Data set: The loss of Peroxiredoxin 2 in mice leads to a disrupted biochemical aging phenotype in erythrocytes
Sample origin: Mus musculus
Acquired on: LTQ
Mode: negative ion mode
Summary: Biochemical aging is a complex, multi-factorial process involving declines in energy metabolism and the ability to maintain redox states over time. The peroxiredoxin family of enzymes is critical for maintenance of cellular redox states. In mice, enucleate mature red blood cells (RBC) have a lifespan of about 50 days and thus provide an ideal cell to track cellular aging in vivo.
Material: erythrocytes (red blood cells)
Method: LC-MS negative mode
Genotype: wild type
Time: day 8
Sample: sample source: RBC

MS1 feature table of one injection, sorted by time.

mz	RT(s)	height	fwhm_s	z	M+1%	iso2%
236.2	249	1.4e3	9	-	-	-
520.5	249	1.4e3	8	-	-	-
462.1	250	2.5e3	3	-	-	-
456.1	250	1.4e3	5	-	-	-
576.5	250	1.4e3	1	-	-	-
162.1	250	6.4e3	5	-	-	-
440.5	250	4.7e3	9	-	-	-
313.2	250	4.2e3	4	-	-	-
315.2	250	2.6e3	5	-	-	-
353.3	250	1.6e3	8	-	-	-
252.1	251	2.3e3	3	-	-	-
378.1	251	2.1e3	3	-	-	-
387.1	251	1.6e3	4	-	-	-
533.4	251	1.6e3	4	-	-	-
805.8	251	1.6e3	2	-	-	-
667.4	251	1.5e3	3	-	-	-
555.3	251	1.4e3	2	-	-	-
696.0	251	1.4e3	4	1	61	-
413.6	251	1.3e3	7	-	-	-
502.3	251	4.5e3	7	-	-	-
333.8	251	3.9e3	6	-	-	-
372.8	251	3.8e3	8	1	37	-
287.1	251	2.1e3	5	-	-	-
672.9	251	2.1e3	2	-	-	-
524.1	251	2.0e3	4	-	-	-
436.1	251	1.7e3	4	-	-	-
491.6	251	1.6e3	4	-	-	-
357.8	251	1.5e3	9	-	-	-
528.1	251	1.4e3	9	-	-	-
500.6	252	2.1e3	2	-	-	-
268.3	252	1.7e3	5	-	-	-
655.2	252	1.7e3	4	-	-	-
375.0	252	1.6e3	3	-	-	-
589.5	252	1.6e3	5	-	-	-
406.9	252	1.6e3	4	-	-	-
385.9	252	1.5e3	8	-	-	-
390.2	252	1.5e3	14	-	-	-
439.8	252	1.3e3	4	-	-	-
327.1	252	3.3e3	11	-	-	-
602.1	252	1.6e3	5	-	-	-
498.0	252	1.6e3	5	-	-	-
517.2	252	1.4e3	5	-	-	-
506.7	253	1.6e3	6	-	-	-
572.8	253	1.4e3	5	-	-	-
339.2	253	2.0e3	2	-	-	-
468.6	253	1.5e3	5	-	-	-
348.7	253	1.5e3	7	-	-	-
386.6	253	1.5e3	3	-	-	-
302.2	253	1.4e3	13	-	-	-
461.7	253	1.3e3	4	-	-	-
270.3	253	2.4e3	4	-	-	-
376.2	253	1.5e3	8	-	-	-
645.0	253	1.5e3	3	-	-	-
523.6	253	1.4e3	5	-	-	-
540.2	253	1.3e3	10	-	-	-
248.3	253	1.3e3	2	-	-	-
308.6	254	2.1e3	3	-	-	-
443.4	254	1.4e3	3	-	-	-
434.3	254	1.4e3	4	-	-	-
563.8	254	1.4e3	4	-	-	-
594.6	254	1.4e3	3	-	-	-
472.0	254	1.3e3	2	-	-	-
363.3	254	2.9e3	6	-	-	-
417.8	254	2.5e3	3	-	-	-
400.5	254	2.2e3	3	-	-	-
501.6	254	1.7e3	3	-	-	-
476.7	254	1.6e3	7	-	-	-
323.1	254	1.3e3	16	-	-	-
250.2	255	2.5e3	5	-	-	-
448.6	255	1.8e3	10	-	-	-
396.0	255	1.7e3	9	-	-	-
407.7	255	1.6e3	3	-	-	-
440.0	255	3.1e3	4	-	-	-
436.9	255	1.9e3	10	-	-	-
288.9	255	1.9e3	7	-	-	-
495.2	255	1.7e3	2	-	-	-
614.5	255	1.5e3	7	-	-	-
471.2	255	1.4e3	3	-	-	-
478.7	255	1.3e3	2	-	-	-
252.3	256	3.1e3	3	-	-	-
247.0	256	2.0e3	6	-	-	-
352.8	256	1.7e3	5	-	-	-
784.1	256	1.7e3	4	-	-	-
394.7	256	1.5e3	4	-	-	-
411.7	256	1.3e3	2	-	-	-
328.1	256	2.0e3	5	-	-	-
432.7	256	1.8e3	9	-	-	-
703.1	256	1.7e3	3	-	-	-
498.9	256	1.6e3	3	-	-	-
578.4	256	1.6e3	5	-	-	-
434.0	256	1.5e3	5	-	-	-
695.5	256	1.4e3	4	-	-	-
502.1	257	3.0e3	5	-	-	-
371.0	257	2.6e3	10	-	-	-
462.7	257	2.6e3	2	-	-	-
502.9	257	1.8e3	3	-	-	-
525.9	257	1.5e3	3	-	-	-
345.4	257	1.5e3	5	-	-	-
461.2	257	1.3e3	5	-	-	-
273.0	257	3.0e3	7	-	-	-
329.3	257	2.6e3	8	-	-	-
477.2	257	2.4e3	2	-	-	-
408.5	257	1.7e3	3	-	-	-
540.6	257	1.5e3	5	-	-	-
421.8	257	1.4e3	3	-	-	-
286.7	258	3.1e3	8	-	-	-
414.8	258	2.1e3	9	-	-	-
641.4	258	1.7e3	3	-	-	-
466.2	258	1.5e3	7	-	-	-
377.2	258	1.4e3	3	-	-	-
292.3	258	1.3e3	8	-	-	-
398.7	258	2.6e3	3	-	-	-
373.7	258	2.1e3	4	-	-	-
636.1	258	1.9e3	3	-	-	-
362.5	258	1.9e3	4	-	-	-
395.5	258	1.6e3	2	-	-	-
661.4	258	1.5e3	4	-	-	-
474.6	258	1.5e3	10	-	-	-
510.0	258	1.4e3	9	-	-	-
350.5	258	2.6e3	3	-	-	-
418.8	258	2.3e3	3	-	-	-
586.3	258	1.8e3	6	-	-	-
366.4	258	1.7e3	13	-	-	-
492.4	258	1.7e3	2	-	-	-
604.5	258	1.6e3	3	-	-	-
324.7	258	1.4e3	4	-	-	-
669.3	258	1.3e3	2	-	-	-
526.9	258	1.3e3	10	-	-	-
127.2	259	4.9e3	6	-	-	-
416.9	259	2.6e3	11	-	-	-
472.7	259	2.4e3	8	-	-	-
496.4	259	1.8e3	5	-	-	-
445.2	259	1.7e3	1	-	-	-
612.7	259	1.7e3	7	-	-	-
332.6	259	1.6e3	7	-	-	-
372.6	259	3.1e3	6	-	-	-
237.2	259	2.5e3	10	-	-	-
280.3	260	1.9e3	13	-	-	-
413.0	260	1.9e3	3	-	-	-
291.0	260	1.8e3	6	-	-	-
272.3	260	1.8e3	7	-	-	-
463.7	260	1.7e3	8	-	-	-
339.5	260	1.6e3	7	-	-	-
240.4	260	1.5e3	4	-	-	-
734.3	260	1.4e3	2	-	-	-
610.2	260	1.4e3	6	-	-	-
228.3	260	5.7e3	3	-	-	-
670.2	260	2.1e3	11	-	-	-
434.4	260	1.8e3	4	-	-	-
324.0	260	1.4e3	3	-	-	-
698.1	260	1.3e3	5	-	-	-
345.0	261	2.8e3	3	-	-	-
529.0	261	1.5e3	2	-	-	-
485.9	261	1.5e3	3	-	-	-
430.8	261	1.4e3	4	-	-	-
261.2	261	6.7e3	2	-	-	-
944.3	261	6.3e3	2	-	-	-
325.1	261	2.4e3	3	-	-	-
619.2	261	2.3e3	5	-	-	-
341.0	261	1.9e3	7	-	-	-
432.4	261	1.6e3	5	-	-	-
366.2	261	1.6e3	5	-	-	-
427.9	261	1.3e3	7	-	-	-
620.0	262	2.3e3	3	-	-	-
142.2	262	2.1e3	10	-	-	-
407.8	262	1.9e3	3	-	-	-
394.7	262	1.6e3	5	-	-	-
358.7	262	1.6e3	4	-	-	-
555.9	262	1.5e3	2	-	-	-
409.9	262	1.4e3	2	-	-	-
629.9	262	1.4e3	3	-	-	-
512.2	262	9.3e3	2	1	21	-
248.1	262	3.0e3	2	-	-	-
226.1	262	2.8e3	4	-	-	-
223.1	262	2.4e3	15	-	-	-
618.1	262	2.2e3	4	-	-	-
294.2	262	1.6e3	6	-	-	-
399.3	263	3.6e3	4	-	-	-
514.3	263	2.9e3	2	-	-	-
396.3	263	2.8e3	1	-	-	-
513.1	263	2.8e3	3	-	-	-
531.9	263	2.4e3	4	-	-	-
274.2	263	2.2e3	8	-	-	-
471.1	263	1.9e3	3	-	-	-
265.4	263	1.8e3	7	-	-	-
544.7	263	1.7e3	9	-	-	-
704.3	263	1.7e3	5	-	-	-
653.5	263	1.6e3	3	-	-	-
552.4	263	1.5e3	5	-	-	-
455.6	263	1.4e3	4	-	-	-
276.0	263	1.3e3	4	-	-	-
316.4	263	3.2e3	11	-	-	-
582.0	263	2.2e3	3	-	-	-
602.4	263	1.7e3	5	-	-	-
679.3	263	1.6e3	5	-	-	-
689.8	263	1.4e3	5	-	-	-
370.4	263	2.5e3	4	-	-	-
475.9	263	1.9e3	5	-	-	-
368.6	263	1.9e3	3	-	-	-
503.8	263	1.7e3	5	-	-	-
